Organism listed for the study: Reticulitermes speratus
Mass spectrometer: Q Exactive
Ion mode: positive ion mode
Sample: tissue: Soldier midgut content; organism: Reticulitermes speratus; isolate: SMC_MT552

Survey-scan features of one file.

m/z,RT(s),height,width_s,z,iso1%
226.0121,245,3.4e4,94,-,-
1107.1149,245,3.1e4,33,-,-
375.8624,245,3.1e4,42,-,-
406.8169,245,2.6e4,46,-,-
304.3074,245,2.4e4,25,-,-
267.9253,245,2.3e4,24,-,-
501.7655,245,2.1e4,14,-,-
251.1641,246,2.4e4,11,-,-
243.0058,250,2.1e4,100,-,-
365.8669,251,3.0e4,31,-,-
271.1441,253,2.4e4,21,-,-
275.9382,255,5.4e4,194,-,-
1476.1501,255,3.2e4,26,-,-
388.8439,257,2.9e4,53,-,-
224.0117,257,2.9e4,30,-,-
241.2037,257,2.2e4,101,-,-
250.9558,259,4.7e4,266,-,-
361.9935,259,2.3e4,60,-,-
301.8913,259,2.2e4,145,-,-
409.2811,261,3.1e4,8,-,-
392.2543,262,3.5e4,8,-,-
332.9110,262,2.3e4,25,-,-
320.9442,266,2.6e4,150,-,-
277.9388,266,2.5e4,184,-,-
296.9709,266,2.1e4,24,-,-
304.3058,267,2.7e4,32,-,-
323.9319,267,2.2e4,68,-,-
304.1930,269,2.6e4,41,-,-
833.2418,269,2.5e4,24,1,58
387.1929,271,9.5e4,10,-,-
404.2195,271,5.0e4,9,-,-
272.2584,273,2.7e4,9,-,-
1476.4825,273,2.6e4,12,-,-
225.1315,273,2.6e4,33,-,-
336.9551,273,2.4e4,15,-,-
614.1802,273,2.3e4,17,-,-
263.2005,274,6.9e4,11,-,-
343.2954,276,8.0e4,11,-,-
490.8179,276,2.4e4,45,-,-
290.9702,276,2.2e4,217,-,-
832.2409,278,2.9e4,80,-,-
794.3248,278,2.8e4,38,-,-
687.2019,279,2.4e4,60,-,-
304.2336,283,3.9e4,42,-,-
1107.1165,283,3.7e4,12,-,-
364.9867,284,2.7e4,16,-,-
480.2342,284,2.4e4,13,-,-
266.1229,284,2.4e4,65,-,-
309.1640,284,2.3e4,134,-,-
304.2665,287,6.3e4,65,-,-
437.3738,287,2.8e4,25,-,-
513.8431,287,2.3e4,39,-,-
332.9161,289,2.2e4,12,-,-
386.2537,293,4.2e4,16,-,-
263.9592,294,2.5e4,91,-,-
374.8650,294,2.3e4,47,-,-
784.4902,296,2.4e4,123,-,-
249.9437,297,3.7e4,30,-,-
1208.0574,301,3.4e4,7,-,-
512.3310,301,2.7e4,14,-,-
533.8426,302,5.5e4,15,-,-
356.0758,302,3.2e4,49,-,-
263.2216,304,2.3e4,11,-,-
280.2482,306,4.0e4,9,-,-
304.3040,308,2.5e4,15,-,-
333.9742,308,2.2e4,62,-,-
439.8918,310,2.2e4,65,-,-
332.2794,313,5.2e4,31,1,26
370.2950,313,3.2e4,8,-,-
316.2845,314,4.7e4,10,-,-
298.2741,314,3.0e4,10,-,-
318.9437,319,2.9e4,41,-,-
320.8683,319,2.2e4,17,-,-
315.1413,319,2.2e4,63,-,-
320.2068,321,3.1e4,76,-,-
358.9955,322,2.5e4,223,-,-
335.2216,322,2.4e4,31,-,-
317.2109,326,2.4e4,7,-,-
361.2009,328,2.7e4,27,-,-
917.5722,330,2.3e4,21,-,-
265.0078,331,3.3e4,87,-,-
384.8379,331,2.2e4,146,-,-
480.2342,335,3.5e4,24,-,-
272.2583,335,3.1e4,8,-,-
304.2337,335,3.0e4,13,-,-
294.2426,336,3.8e4,13,-,-
304.3081,336,2.3e4,110,-,-
278.2478,341,6.5e4,12,-,-
341.9046,341,3.3e4,15,-,-
241.2161,341,2.2e4,30,-,-
404.8165,343,2.3e4,17,-,-
345.0181,345,2.2e4,74,-,-
272.9974,347,3.5e4,361,-,-
359.8905,347,2.6e4,24,-,-
432.2804,353,2.6e4,29,-,-
272.2584,355,2.8e4,9,-,-
681.2536,355,2.2e4,63,-,-
265.2160,356,6.0e4,10,-,-
259.9658,356,4.6e4,426,-,-
414.2696,356,2.4e4,88,-,-
